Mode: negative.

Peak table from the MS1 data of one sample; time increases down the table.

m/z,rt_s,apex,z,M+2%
925.218,1715,5.9e4,2,-
691.072,1715,5.6e4,-,-
672.143,1715,2.8e4,-,-
1250.267,1715,2.1e4,2,-
1241.787,1715,2.0e4,-,-
1219.302,1716,1.7e6,1,22
655.153,1716,1.1e6,1,7
1219.806,1716,3.5e5,1,8
829.118,1716,3.2e5,1,69
914.226,1716,1.9e5,2,-
645.124,1716,1.9e5,1,32
1241.287,1716,1.1e5,1,21
717.075,1716,7.5e4,1,45
609.657,1716,5.9e4,1,-
327.577,1716,4.9e4,2,-
301.035,1716,2.9e4,-,-
609.186,1716,2.5e4,-,-
218.387,1716,2.2e4,-,-
610.183,1716,2.0e4,-,-
609.146,1718,1.1e7,1,8
723.140,1718,5.2e5,1,8
304.574,1718,5.1e5,2,-
677.135,1718,2.6e5,1,8
203.050,1718,2.4e5,3,-
1230.297,1718,1.4e5,2,-
958.259,1718,1.2e5,1,-
1255.282,1718,6.6e4,1,47
671.070,1718,5.0e4,1,40
406.442,1718,2.8e4,3,-
739.107,1718,2.7e4,1,-
933.199,1718,2.1e4,2,-
300.028,1719,7.5e4,-,-
689.074,1719,5.2e4,1,-
609.174,1719,3.1e4,-,-
609.112,1719,2.5e4,-,-
152.288,1719,2.3e4,-,-
609.196,1719,2.0e4,-,-
607.131,1721,2.5e4,-,-
853.099,1721,2.5e4,-,-
899.104,1721,2.5e4,1,-
716.068,1721,1.9e4,-,-
791.129,1723,4.4e4,-,-
1094.545,1730,2.8e4,1,19
417.177,1755,3.9e4,1,-
373.187,1755,3.4e4,1,-
471.188,1755,2.1e4,1,4
1314.601,1789,4.3e4,1,25
679.799,1789,2.7e4,2,-
415.198,1814,2.0e4,1,3
1112.556,1817,3.8e4,1,20
1152.551,1825,4.7e4,1,21
1094.542,1840,1.3e5,1,20
1162.534,1840,3.4e4,1,17
1094.540,1859,1.8e5,1,20
1162.532,1859,3.1e4,1,-
949.471,1869,2.1e4,1,16
1078.550,1869,2.0e4,1,19
1110.541,1878,3.5e4,1,-
593.151,1881,3.5e6,1,7
639.158,1881,3.0e5,1,6
707.146,1881,2.5e5,1,8
813.123,1881,1.7e5,1,64
296.577,1881,1.6e5,2,-
1187.316,1881,1.1e5,1,20
197.719,1881,8.1e4,3,-
890.235,1881,6.0e4,2,-
775.135,1881,2.9e4,1,-
723.110,1881,2.8e4,1,11
673.080,1881,2.4e4,1,103
769.117,1881,2.0e4,1,-
661.141,1883,1.8e5,1,7
629.130,1883,1.1e5,1,27
942.266,1883,5.7e4,1,16
881.112,1883,2.5e4,1,65
701.081,1883,2.2e4,1,40
284.033,1883,2.2e4,-,-
623.163,1904,2.5e4,1,6
415.198,1910,5.4e4,1,-
901.267,1920,2.0e4,1,13
855.261,1920,1.9e4,1,14
652.297,1928,2.5e4,2,-
1259.601,1928,2.4e4,1,28
947.248,1930,2.8e5,1,15
1094.543,1930,1.0e5,1,-
1213.594,1930,3.5e4,1,23
1061.245,1932,1.9e4,1,16
328.119,1945,1.9e4,1,-
397.155,1945,1.8e4,1,-
1145.694,1965,5.0e4,1,26
1050.554,1965,2.5e4,1,22
1096.557,1967,1.2e6,1,20
1164.549,1967,2.1e5,1,20
1270.528,1967,5.6e4,1,86
548.281,1967,5.4e4,2,-
1086.530,1967,3.5e4,1,45
365.525,1967,2.8e4,3,-
1232.539,1967,1.8e4,1,19
949.469,1971,8.6e4,1,16
1152.547,1973,4.4e5,1,22
576.277,1973,1.9e4,2,-
